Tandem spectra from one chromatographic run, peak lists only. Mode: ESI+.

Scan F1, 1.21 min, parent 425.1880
408.2198   149 | 407.2146   235 | 336.1682   95 | 310.1796   247 | 305.9701   104 | 294.1500   249 | 293.1522   999 | 279.1325   93 | 245.1631   790 | 244.1561   550 | 242.1104   104 | 236.1319   104 | 208.1005   129 | 179.0622   93

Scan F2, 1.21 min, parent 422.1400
347.0236   76 | 329.0172   116 | 270.9771   74 | 231.0208   999 | 213.0096   463 | 179.0880   96 | 154.9692   154 | 154.9611   91 | 114.0641   161 | 110.9796   88 | 100.1227   205 | 100.1191   386 | 100.1115   999 | 55.0551   116

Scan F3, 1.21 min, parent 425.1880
407.2324   275 | 407.2112   494 | 311.1837   217 | 310.1745   292 | 293.1724   129 | 293.1515   952 | 245.1617   999 | 244.1548   169 | 195.0819   139 | 180.0070   119 | 177.1144   209 | 156.0860   166 | 147.0879   151 | 100.1117   318

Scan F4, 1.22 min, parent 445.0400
351.0006   157 | 339.0627   59 | 305.0933   277 | 305.0766   168 | 288.0986   91 | 266.1269   71 | 254.0072   120 | 253.9997   63 | 253.0062   999 | 252.9948   601 | 237.0494   119 | 230.1441   75 | 209.0211   65 | 100.1177   234

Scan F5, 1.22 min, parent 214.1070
146.1014   166 | 134.0955   104 | 132.0753   128 | 132.0675   217 | 123.0883   104 | 114.0586   598 | 114.0513   300 | 86.0642   97 | 85.0296   999 | 83.0955   92 | 83.0874   438 | 72.0514   127 | 72.0452   657 | 55.0564   191

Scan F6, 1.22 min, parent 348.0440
248.0757   155 | 231.0422   64 | 220.0665   88 | 196.0405   57 | 175.1174   82 | 164.9894   56 | 156.0695   70 | 153.0060   112 | 147.0737   88 | 136.0628   999 | 128.0727   107 | 122.0627   79 | 118.0500   57 | 100.1125   108

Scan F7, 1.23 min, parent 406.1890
303.1574   125 | 290.0920   231 | 289.1106   119 | 275.1272   109 | 245.1511   134 | 244.1561   819 | 244.0820   219 | 215.0429   384 | 208.1479   123 | 171.0527   116 | 133.0687   166 | 133.0587   136 | 100.1208   165 | 100.1123   999

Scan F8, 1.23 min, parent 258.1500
213.1623   187 | 206.1154   152 | 186.0793   138 | 186.0636   113 | 170.0881   81 | 160.0753   75 | 148.0921   75 | 139.0628   93 | 118.0544   91 | 114.0929   999 | 112.1137   254 | 112.0877   102 | 97.0743   242 | 96.0781   83

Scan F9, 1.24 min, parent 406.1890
363.2046   118 | 289.1036   123 | 288.0944   147 | 244.1554   999 | 244.0795   228 | 215.0399   133 | 186.0399   118 | 159.0902   118 | 133.0632   380 | 108.0472   177 | 101.1179   204 | 100.1185   422 | 100.1108   853 | 88.0444   174

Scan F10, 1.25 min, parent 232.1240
215.1512   114 | 214.1447   999 | 146.0804   15 | 132.0665   494 | 115.0547   27 | 115.0397   15 | 114.0556   249 | 96.0483   15 | 86.0611   24 | 85.0291   258 | 83.0870   102 | 72.0442   127 | 55.0588   15 | 55.0531   21

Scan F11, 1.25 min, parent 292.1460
292.1450   35 | 274.1702   73 | 234.0503   38 | 150.0732   31 | 127.0426   29 | 114.0657   32 | 113.1207   30 | 113.1132   25 | 112.1215   192 | 112.1128   933 | 101.1113   48 | 100.1135   999 | 91.0561   24 | 83.0868   376

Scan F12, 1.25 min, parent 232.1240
215.1466   57 | 214.1444   999 | 196.1328   14 | 133.0688   12 | 132.0663   491 | 115.0401   19 | 114.0562   261 | 102.0542   12 | 85.0296   250 | 83.0860   152 | 72.0508   35 | 72.0432   138 | 60.0449   16 | 55.0546   33

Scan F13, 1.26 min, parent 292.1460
274.1664   77 | 193.1465   57 | 158.0596   34 | 157.0464   51 | 138.0522   26 | 118.0870   26 | 114.0581   31 | 113.1129   26 | 112.1129   907 | 101.1184   39 | 101.1118   48 | 100.1130   999 | 83.0850   160 | 83.0765   33

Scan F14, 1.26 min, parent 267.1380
206.1192   120 | 196.8778   123 | 185.0972   123 | 174.1030   270 | 165.0141   129 | 152.0561   138 | 149.0648   120 | 137.0710   129 | 136.0663   999 | 124.0710   182 | 119.0370   161 | 99.0616   161 | 96.0674   158 | 95.0652   144

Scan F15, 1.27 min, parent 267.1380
250.0455   140 | 233.1250   119 | 196.1441   168 | 195.0960   113 | 185.0925   125 | 169.0873   122 | 153.0697   101 | 147.0521   107 | 136.0624   999 | 134.0958   116 | 126.0890   122 | 121.0738   134 | 97.0876   150 | 87.0300   101

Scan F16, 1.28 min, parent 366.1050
202.0558   999 | 178.0313   133 | 177.0429   212 | 177.0330   782 | 172.1087   123 | 160.0039   337 | 134.0724   127 | 130.0490   370 | 129.0638   133 | 117.0432   247 | 117.0336   221 | 112.0404   221 | 100.1121   119 | 84.0450   122

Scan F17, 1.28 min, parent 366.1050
234.1022   174 | 202.0523   999 | 177.0445   193 | 177.0325   549 | 160.0122   204 | 145.0338   184 | 144.0128   116 | 134.0620   116 | 130.0506   430 | 117.0400   602 | 117.0299   199 | 116.0107   115 | 112.0383   240 | 84.0452   171

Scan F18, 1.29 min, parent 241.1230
223.0739   758 | 182.0883   602 | 182.0811   373 | 168.1234   349 | 163.1024   758 | 157.0788   590 | 153.0903   999 | 138.0705   554 | 132.0844   445 | 130.1039   927 | 123.0837   349 | 112.0910   673 | 95.0640   626 | 80.0517   626

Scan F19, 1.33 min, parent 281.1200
236.1454   60 | 235.1455   953 | 176.0720   142 | 149.0312   25 | 148.0754   48 | 147.0505   46 | 147.0425   25 | 135.0660   33 | 134.0612   999 | 133.0643   76 | 110.0975   23 | 107.0485   74 | 106.0654   26 | 60.0804   30

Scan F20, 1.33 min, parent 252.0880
194.0498   81 | 193.0503   458 | 151.0130   36 | 150.0280   137 | 149.0245   999 | 136.0726   84 | 136.0683   167 | 136.0611   272 | 122.0636   57 | 121.0276   69 | 108.0662   48 | 107.0605   36 | 93.0336   37 | 81.0462   57

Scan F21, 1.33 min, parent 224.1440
206.1207   52 | 195.1554   65 | 195.1434   190 | 180.0945   40 | 164.1082   38 | 153.1076   175 | 152.1160   337 | 152.1074   999 | 144.0847   47 | 122.0981   40 | 112.0915   53 | 95.0533   37 | 92.0584   44 | 67.0527   39

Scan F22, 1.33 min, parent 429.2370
281.0626   37 | 274.9924   32 | 250.2028   77 | 237.0347   474 | 229.0886   36 | 219.0225   180 | 213.0175   35 | 206.0630   32 | 192.0305   33 | 116.9966   37 | 101.1152   31 | 100.1126   999 | 83.0859   47 | 56.0443   28

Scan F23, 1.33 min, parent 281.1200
236.1482   64 | 235.1457   787 | 176.0708   128 | 148.0809   33 | 148.0723   36 | 147.0462   47 | 135.0643   77 | 134.0607   999 | 133.0652   117 | 131.0530   21 | 107.0575   43 | 107.0496   48 | 105.0702   50 | 82.0295   23

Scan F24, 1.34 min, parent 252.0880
216.1118   28 | 194.0620   27 | 193.0503   426 | 150.0233   29 | 149.0245   999 | 136.0620   415 | 135.0582   23 | 122.0602   25 | 121.0286   155 | 120.0877   53 | 120.0767   26 | 109.0790   23 | 105.0683   35 | 81.0461   55

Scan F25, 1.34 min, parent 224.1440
196.1017   38 | 195.1474   123 | 180.1041   89 | 153.1209   63 | 153.1105   189 | 152.1083   999 | 137.0712   43 | 126.0841   50 | 122.1018   65 | 122.0952   84 | 96.0853   60 | 85.0337   40 | 85.0285   48 | 81.0695   45

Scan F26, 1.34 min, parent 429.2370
330.0766   40 | 316.1577   38 | 278.9899   25 | 250.2139   36 | 238.0536   30 | 238.0370   30 | 237.0333   423 | 237.0194   105 | 219.0275   68 | 216.1216   33 | 153.0220   57 | 137.0943   30 | 101.1177   144 | 100.1133   999

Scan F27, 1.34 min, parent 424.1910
408.1955   25 | 407.2148   82 | 407.1233   24 | 406.2082   280 | 310.1753   23 | 293.1498   132 | 262.1680   55 | 245.1565   58 | 244.1560   999 | 232.0309   35 | 226.1426   121 | 144.0699   30 | 112.1161   57 | 97.0392   32

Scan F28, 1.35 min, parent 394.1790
377.2090   44 | 376.1994   193 | 358.1924   59 | 262.1712   66 | 245.1555   107 | 244.1558   999 | 226.1505   108 | 226.1392   75 | 218.8488   29 | 162.0810   38 | 157.0749   23 | 154.0505   25 | 115.0407   39 | 112.1127   24

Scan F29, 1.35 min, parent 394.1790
376.2175   31 | 376.1959   134 | 358.1931   27 | 296.0938   32 | 262.1628   28 | 245.1632   104 | 244.1560   999 | 229.0506   39 | 226.1479   116 | 226.1366   47 | 214.1516   47 | 144.0692   43 | 135.0852   22 | 115.0395   27

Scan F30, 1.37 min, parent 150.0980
135.0619   40 | 133.0868   32 | 123.0893   32 | 120.0832   109 | 116.0488   27 | 108.0732   32 | 92.0609   222 | 91.0586   682 | 91.0524   999 | 65.0375   91

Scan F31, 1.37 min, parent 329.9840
314.1934   65 | 312.0538   57 | 199.1640   43 | 198.1493   42 | 186.1187   64 | 178.0853   41 | 138.8849   54 | 136.0624   999 | 133.0608   133 | 112.1120   122 | 100.1129   185 | 96.0841   42 | 88.0490   59 | 88.0383   43

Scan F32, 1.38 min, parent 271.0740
214.0701   122 | 212.1904   104 | 170.0546   116 | 166.0907   157 | 158.0299   101 | 152.0717   157 | 139.0490   116 | 122.0617   116 | 114.0959   143 | 112.1130   116 | 109.0639   999 | 108.0456   119 | 86.1007   122 | 83.0850   214

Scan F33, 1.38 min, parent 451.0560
410.1379   34 | 293.1508   82 | 290.1054   26 | 276.1690   32 | 276.1205   60 | 259.0195   999 | 259.0097   342 | 241.0028   53 | 237.0341   199 | 225.1053   33 | 196.1508   29 | 127.0464   24 | 112.1125   24 | 88.0373   47

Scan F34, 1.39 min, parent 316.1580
253.1661   134 | 217.0846   136 | 184.1282   218 | 173.1059   147 | 158.0502   219 | 145.0645   271 | 140.1418   134 | 140.0749   200 | 133.0635   154 | 113.1178   193 | 112.1124   999 | 112.0772   166 | 100.1156   776 | 83.0876   237

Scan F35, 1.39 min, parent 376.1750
358.1884   203 | 295.1334   248 | 245.1475   131 | 244.1644   313 | 244.1560   999 | 235.1002   164 | 231.0166   273 | 208.1388   195 | 184.0277   200 | 177.0952   143 | 144.0680   267 | 117.1073   136 | 112.0952   167 | 100.1142   259

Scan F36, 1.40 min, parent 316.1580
242.0961   69 | 228.1871   59 | 184.1361   60 | 145.0596   254 | 141.1547   66 | 140.1393   56 | 133.0627   227 | 133.0528   68 | 132.0646   65 | 113.1152   59 | 112.1130   999 | 112.0756   168 | 100.1111   188 | 83.0842   54

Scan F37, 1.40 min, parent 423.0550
406.2087   400 | 347.0279   24 | 329.0206   55 | 270.9789   25 | 262.1693   54 | 244.1552   634 | 231.0187   999 | 226.1451   121 | 213.0058   280 | 187.0309   150 | 154.9674   207 | 112.1154   25 | 110.9762   86 | 100.1166   23

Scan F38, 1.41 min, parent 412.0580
323.1083   178 | 283.0385   188 | 262.1660   278 | 244.1577   296 | 232.0207   159 | 221.0614   181 | 203.1112   121 | 164.0420   393 | 162.0304   262 | 162.0234   814 | 162.0154   281 | 152.0488   999 | 145.0716   112 | 122.0288   190

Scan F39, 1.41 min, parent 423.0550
406.2090   223 | 347.0297   47 | 329.0126   28 | 270.9788   39 | 262.1678   44 | 244.1562   694 | 231.0180   999 | 226.1403   60 | 213.0068   190 | 210.1587   27 | 187.0292   191 | 154.9656   161 | 115.0046   64 | 110.9828   27

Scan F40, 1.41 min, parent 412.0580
369.1697   93 | 300.1483   93 | 262.1737   123 | 262.1613   82 | 237.0300   81 | 216.0625   93 | 178.0038   87 | 177.1019   105 | 164.0382   250 | 162.0218   999 | 154.0017   85 | 152.0469   708 | 122.0374   286 | 110.1059   111

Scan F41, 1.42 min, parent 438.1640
420.1934   190 | 392.1727   136 | 278.1653   147 | 258.1414   118 | 258.1304   144 | 232.0542   112 | 208.0964   227 | 203.0007   294 | 202.9913   139 | 130.9838   140 | 130.9772   159 | 101.1203   130 | 101.1147   134 | 100.1141   999

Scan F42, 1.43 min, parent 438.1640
421.0970   147 | 384.4111   245 | 365.0688   153 | 276.1566   274 | 258.1268   240 | 256.0179   198 | 247.0032   225 | 204.0895   168 | 202.9983   138 | 178.1003   141 | 173.9931   174 | 130.9794   183 | 100.1182   999 | 100.1099   256

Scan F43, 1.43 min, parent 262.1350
245.1589   117 | 244.1549   999 | 226.1448   125 | 178.1237   17 | 162.0764   106 | 144.0659   234 | 127.0389   71 | 126.0555   26 | 115.0398   78 | 112.1126   107 | 97.0288   205 | 96.0449   96 | 84.0447   20 | 83.0857   30

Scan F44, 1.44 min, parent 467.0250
423.3131   101 | 392.1692   62 | 390.9978   93 | 379.2478   85 | 363.0484   77 | 347.0110   74 | 275.0007   346 | 274.9836   999 | 237.0348   146 | 219.0354   73 | 165.0731   72 | 128.0845   107 | 100.1149   179 | 100.1082   160

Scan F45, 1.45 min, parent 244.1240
226.1437   246 | 162.0755   208 | 145.0504   63 | 144.0685   665 | 127.0393   173 | 115.0378   240 | 112.1123   193 | 98.0599   60 | 97.0286   999 | 96.0442   361 | 85.0306   64 | 84.0444   80 | 83.0866   169 | 69.0335   132

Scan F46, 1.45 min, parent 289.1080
190.1268   90 | 175.0896   139 | 168.0701   98 | 166.9947   90 | 148.0070   116 | 146.0981   90 | 144.9527   126 | 136.0779   114 | 130.0581   155 | 127.0417   999 | 112.1122   188 | 98.0639   108 | 96.0540   114 | 61.0400   116

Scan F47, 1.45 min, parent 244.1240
226.1514   156 | 162.0779   123 | 145.0687   64 | 144.0664   553 | 127.0402   190 | 126.0548   96 | 115.0478   60 | 115.0391   238 | 112.1123   263 | 98.0604   80 | 97.0289   999 | 96.0454   373 | 84.0449   95 | 83.0886   145

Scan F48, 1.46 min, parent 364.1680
347.1909   52 | 346.1880   370 | 244.0872   46 | 232.1563   101 | 232.1411   42 | 215.1535   76 | 215.1440   53 | 214.1421   999 | 196.1320   56 | 189.0591   38 | 183.0394   54 | 132.0622   60 | 100.1125   36 | 85.0280   36

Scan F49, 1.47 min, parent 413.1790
341.1661   126 | 262.1647   110 | 262.1560   104 | 249.0664   76 | 244.1492   265 | 238.1452   87 | 223.9684   55 | 221.0610   76 | 168.0147   66 | 152.0491   999 | 145.0967   55 | 108.0626   197 | 100.1142   66 | 84.0507   85

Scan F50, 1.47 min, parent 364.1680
347.1906   44 | 346.1867   205 | 306.1888   52 | 232.1550   154 | 231.0507   56 | 215.1166   62 | 214.1446   999 | 202.1228   45 | 132.0706   38 | 132.0630   77 | 114.0581   58 | 100.1102   50 | 98.0993   43 | 74.0356   37

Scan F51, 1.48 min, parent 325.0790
252.1390   94 | 232.0602   181 | 220.1862   65 | 192.0664   112 | 175.0625   130 | 174.0659   218 | 174.0532   999 | 166.0653   83 | 147.0418   92 | 142.0506   74 | 139.0064   82 | 131.0795   91 | 122.0764   72 | 100.1137   100

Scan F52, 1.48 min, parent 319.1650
289.1964   60 | 242.1902   97 | 238.1274   141 | 215.8750   85 | 173.0730   87 | 166.0535   58 | 163.1166   58 | 148.0626   85 | 137.0652   91 | 136.0343   145 | 112.1148   58 | 100.1201   272 | 100.1108   999 | 88.0367   83

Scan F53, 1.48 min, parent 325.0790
209.1021   69 | 177.1375   88 | 175.0605   71 | 174.0555   999 | 157.0507   66 | 154.0288   68 | 147.0531   129 | 147.0416   103 | 141.0750   99 | 130.0302   76 | 126.1320   167 | 100.1116   83 | 94.0715   65 | 83.0927   68

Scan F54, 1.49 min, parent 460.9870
444.2029   224 | 328.9763   115 | 268.9869   257 | 268.9718   999 | 259.0171   167 | 245.1655   95 | 242.0815   132 | 231.0914   118 | 216.0563   201 | 215.0391   161 | 202.0069   164 | 201.1272   184 | 194.0380   224 | 100.1117   218

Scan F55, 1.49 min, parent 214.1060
170.0948   74 | 143.0726   74 | 133.0691   103 | 132.0660   909 | 115.0595   76 | 114.0556   999 | 110.0983   81 | 96.0436   83 | 85.0351   333 | 85.0282   976 | 83.0875   599 | 72.0448   508 | 60.0456   110 | 55.0549   253

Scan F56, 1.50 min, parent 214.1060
186.0922   99 | 170.0955   82 | 132.0742   240 | 132.0659   916 | 128.0647   85 | 122.0996   87 | 114.0552   870 | 97.0273   74 | 86.0578   94 | 85.0287   999 | 84.0473   69 | 83.0861   464 | 72.0444   633 | 55.0563   175

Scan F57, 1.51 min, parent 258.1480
240.1432   74 | 206.1172   93 | 178.1232   142 | 166.0581   79 | 157.0743   108 | 148.9926   99 | 128.0713   121 | 114.0945   999 | 114.0875   314 | 112.1173   489 | 112.1065   152 | 101.0816   74 | 98.0598   81 | 96.0821   79

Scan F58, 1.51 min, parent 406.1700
388.2045   65 | 334.1949   112 | 273.0852   65 | 245.1611   91 | 244.1548   514 | 231.1253   91 | 215.0413   999 | 196.0703   68 | 191.0097   153 | 177.1166   184 | 171.0516   101 | 162.0725   72 | 144.0630   75 | 112.1085   65

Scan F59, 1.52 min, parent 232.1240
215.1472   100 | 214.1439   999 | 133.0675   12 | 132.0658   457 | 115.0417   13 | 114.0549   261 | 112.1118   17 | 96.0460   17 | 85.0291   215 | 84.0454   13 | 83.0868   104 | 72.0450   146 | 55.0575   22 | 55.0526   19

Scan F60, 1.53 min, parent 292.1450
274.1777   36 | 274.1586   44 | 186.1273   30 | 164.0411   36 | 154.9832   30 | 146.0577   23 | 122.0988   21 | 112.1180   351 | 112.1122   999 | 101.1234   29 | 101.1154   25 | 100.1117   894 | 91.0629   33 | 83.0868   335

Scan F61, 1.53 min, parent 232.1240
215.1476   83 | 214.1436   999 | 172.1328   11 | 133.0691   15 | 132.0657   506 | 115.0576   11 | 114.0547   251 | 96.0408   13 | 85.0289   229 | 84.0443   16 | 83.0863   76 | 72.0450   160 | 60.0437   15 | 55.0543   23

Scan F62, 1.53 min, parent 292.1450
274.1673   22 | 244.1518   18 | 205.9843   31 | 204.1344   20 | 199.1279   20 | 192.0884   18 | 160.0472   17 | 112.1131   753 | 111.0920   20 | 101.1197   17 | 101.1148   47 | 100.1125   999 | 97.0323   22 | 83.0880   224

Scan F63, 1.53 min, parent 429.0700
393.0575   18 | 369.2173   15 | 320.1804   18 | 314.0687   26 | 267.0945   16 | 258.0994   16 | 238.0397   125 | 237.0367   999 | 223.9743   17 | 219.0362   26 | 219.0229   153 | 160.9809   44 | 100.1103   20 | 83.0906   14

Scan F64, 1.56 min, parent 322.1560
258.1305   290 | 171.0835   81 | 171.0724   123 | 154.0894   102 | 147.0936   66 | 145.0592   148 | 143.0899   129 | 143.0778   182 | 126.0273   76 | 124.0898   64 | 112.1131   64 | 100.1127   999 | 83.0900   142 | 58.0678   125

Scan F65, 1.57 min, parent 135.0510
121.0880   117 | 120.0918   88 | 117.0535   70 | 115.0539   146 | 107.0496   999 | 96.0514   79 | 95.0505   58 | 93.0729   254 | 91.0542   272 | 81.0502   61 | 79.0548   64 | 79.0506   61 | 78.0438   64 | 77.0376   418

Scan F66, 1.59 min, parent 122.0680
120.0860   516 | 120.0791   256 | 107.0738   295 | 107.0683   360 | 106.0654   351 | 106.0578   164 | 95.0629   250 | 81.0728   203 | 81.0585   219 | 81.0391   148 | 79.0596   376 | 79.0534   465 | 77.0387   999 | 65.0406   180

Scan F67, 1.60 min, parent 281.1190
236.1483   118 | 235.1446   999 | 176.0704   117 | 148.0841   13 | 148.0749   68 | 147.0423   30 | 143.0598   14 | 135.0614   55 | 134.0602   924 | 133.0651   101 | 131.0477   18 | 116.0498   19 | 107.0495   87 | 105.0672   13

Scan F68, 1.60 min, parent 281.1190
236.1482   119 | 235.1447   999 | 176.0709   106 | 148.0744   37 | 147.0478   61 | 147.0406   34 | 135.0670   34 | 135.0599   25 | 134.0606   924 | 133.0684   79 | 133.0607   37 | 107.0482   75 | 105.0719   52 | 60.0807   30

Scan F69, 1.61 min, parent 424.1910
407.2374   36 | 407.2056   46 | 406.2090   315 | 388.2152   16 | 329.1450   20 | 302.9856   17 | 262.1684   18 | 245.1599   111 | 244.1555   999 | 227.1460   17 | 226.1469   59 | 161.0630   16 | 109.0301   17 | 88.0445   14

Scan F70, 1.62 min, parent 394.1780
377.1930   48 | 376.2094   92 | 376.1960   98 | 358.1848   79 | 248.0526   43 | 245.1603   96 | 244.1553   999 | 226.1414   161 | 177.0554   41 | 162.0754   45 | 139.0734   56 | 131.0953   53 | 113.0700   39 | 100.1173   103

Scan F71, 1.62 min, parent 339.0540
322.2506   77 | 297.1821   93 | 239.1499   72 | 219.0765   71 | 188.0371   91 | 182.0553   158 | 163.0589   167 | 162.0543   999 | 160.0409   71 | 134.0602   852 | 113.1223   69 | 100.1121   69 | 96.0591   120 | 96.0168   77

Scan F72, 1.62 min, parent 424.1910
407.2160   125 | 406.2113   336 | 388.2043   27 | 263.1861   21 | 262.1629   67 | 245.1644   110 | 244.1545   999 | 226.1592   35 | 226.1453   61 | 178.1231   55 | 162.0589   42 | 145.0511   27 | 127.0402   35 | 112.1098   20

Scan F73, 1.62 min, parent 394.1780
376.1944   69 | 358.1972   28 | 349.1810   44 | 318.1559   34 | 262.1684   87 | 245.1582   74 | 244.1566   999 | 226.1473   145 | 223.0524   43 | 214.1447   103 | 192.1307   32 | 162.0757   29 | 145.0557   31 | 97.0294   38

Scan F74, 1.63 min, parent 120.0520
118.0679   59 | 105.0572   64 | 104.0523   54 | 103.0566   999 | 93.0701   54 | 92.0549   54 | 91.0549   534 | 80.0498   61 | 77.0446   315 | 77.0393   982 | 77.0320   181 | 65.0402   54 | 60.9855   110 | 52.0213   69

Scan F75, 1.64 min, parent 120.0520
118.0595   31 | 105.0649   32 | 103.0591   175 | 103.0529   270 | 102.0492   51 | 102.0439   67 | 94.0637   27 | 93.0589   27 | 91.0527   204 | 78.0440   86 | 77.0393   999 | 66.0462   27 | 65.0389   24 | 55.0537   28

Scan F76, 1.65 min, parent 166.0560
128.0647   74 | 121.0930   101 | 121.0840   146 | 120.0821   999 | 107.0512   436 | 104.0571   86 | 103.0533   722 | 94.0731   69 | 93.0630   108 | 91.0587   230 | 84.9628   139 | 77.0402   172 | 77.0346   170 | 56.9720   64

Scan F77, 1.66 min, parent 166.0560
123.0733   59 | 121.0852   82 | 120.0865   658 | 120.0794   831 | 109.0775   113 | 103.0616   364 | 103.0550   999 | 93.0680   141 | 92.0579   52 | 91.0567   117 | 84.9636   82 | 84.9577   60 | 77.0442   128 | 77.0395   128

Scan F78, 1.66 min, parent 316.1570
201.1575   43 | 184.1328   133 | 158.0450   36 | 145.0618   97 | 142.0524   40 | 140.1478   66 | 140.1390   45 | 133.0592   118 | 127.0942   42 | 113.1156   36 | 112.1135   999 | 100.1148   58 | 84.0459   65 | 83.0866   40

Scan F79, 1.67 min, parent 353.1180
335.1340   212 | 252.0975   295 | 234.0977   999 | 234.0871   818 | 216.0795   215 | 190.1032   189 | 177.1040   222 | 172.0906   421 | 171.0789   350 | 170.0782   314 | 170.0679   337 | 147.0771   256 | 130.0525   229 | 120.0807   562

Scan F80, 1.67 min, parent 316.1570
299.1644   98 | 184.1413   90 | 184.1302   135 | 172.0802   53 | 145.0614   187 | 140.1504   100 | 140.1423   45 | 133.0611   224 | 116.0352   39 | 114.0527   37 | 113.1194   136 | 112.1122   999 | 100.1131   70 | 83.0849   66

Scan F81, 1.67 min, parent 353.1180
252.0975   305 | 234.0960   321 | 234.0863   999 | 188.0816   145 | 173.0989   333 | 172.0881   328 | 170.0793   182 | 170.0712   502 | 160.0818   250 | 148.0854   196 | 145.0747   243 | 130.0664   156 | 128.0562   148 | 120.0826   182

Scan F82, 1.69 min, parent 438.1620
421.1849   61 | 275.0709   61 | 258.1378   49 | 258.1253   111 | 244.1609   228 | 242.0983   61 | 230.1521   52 | 214.0340   56 | 162.0556   194 | 148.0709   49 | 134.0457   91 | 100.1136   999 | 83.0925   112 | 70.0657   60

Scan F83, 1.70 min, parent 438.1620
438.1599   83 | 421.2002   60 | 379.1487   109 | 350.2633   118 | 321.0172   72 | 276.1455   85 | 258.1466   112 | 258.1320   59 | 244.1703   50 | 162.0566   347 | 101.1248   69 | 101.1146   73 | 100.1119   999 | 83.0875   150

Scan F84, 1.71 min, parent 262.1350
245.1580   124 | 244.1544   999 | 226.1446   120 | 162.0764   84 | 144.0654   233 | 127.0389   76 | 126.0557   32 | 115.0392   71 | 112.1125   97 | 97.0286   239 | 96.0447   96 | 84.0448   18 | 83.0854   30 | 69.0340   17

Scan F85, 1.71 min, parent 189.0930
172.0981   355 | 128.0492   153 | 126.0918   999 | 116.0610   135 | 115.0518   110 | 111.0569   105 | 98.0960   254 | 98.0901   171 | 89.0444   333 | 88.0435   259 | 88.0378   636 | 70.0724   116 | 59.0576   150 | 57.0706   201

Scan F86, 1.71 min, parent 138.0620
136.0811   166 | 123.0637   226 | 121.0749   172 | 118.0688   177 | 110.0921   250 | 108.0856   353 | 96.9600   212 | 96.0839   141 | 95.0757   303 | 94.0733   303 | 94.0652   999 | 79.0550   393 | 67.0536   182 | 55.9381   192

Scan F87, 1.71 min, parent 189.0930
172.0970   616 | 172.0432   150 | 127.0961   298 | 126.0971   242 | 126.0913   710 | 125.1040   202 | 116.0487   397 | 105.0641   220 | 98.1058   147 | 98.0963   325 | 88.0389   999 | 84.0855   178 | 70.0278   185 | 57.0690   395

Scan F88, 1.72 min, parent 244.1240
226.1467   100 | 162.0778   160 | 144.0655   444 | 127.0476   70 | 127.0370   161 | 126.0567   58 | 115.0403   264 | 112.1137   135 | 97.0287   999 | 96.0452   283 | 84.0447   112 | 83.0862   231 | 69.0345   65 | 55.0566   54

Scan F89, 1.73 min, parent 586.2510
569.2673   224 | 568.2800   126 | 568.2543   412 | 550.2472   61 | 425.2144   66 | 406.2400   85 | 406.1883   134 | 388.1985   107 | 371.1649   122 | 365.0476   83 | 244.1533   999 | 226.1439   84 | 226.1365   76 | 177.0894   61

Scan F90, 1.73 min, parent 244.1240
226.1445   203 | 162.0774   167 | 144.0654   558 | 127.0394   201 | 126.0548   87 | 115.0391   226 | 112.1145   95 | 98.0579   46 | 97.0290   999 | 96.0448   309 | 84.0459   59 | 83.0868   176 | 81.0341   46 | 69.0335   108

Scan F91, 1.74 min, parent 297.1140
209.1589   135 | 147.0782   133 | 145.0626   999 | 137.0663   98 | 128.0354   882 | 128.0295   251 | 117.0693   205 | 117.0615   193 | 112.1198   165 | 112.1100   96 | 100.0383   752 | 86.0329   159 | 86.0249   582 | 84.0453   220

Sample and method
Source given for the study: cover crops
Preparation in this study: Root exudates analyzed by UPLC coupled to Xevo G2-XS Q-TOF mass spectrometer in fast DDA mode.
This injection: material: root exudate
Project: CoverCrop RootExudates LCMS/MS DDA
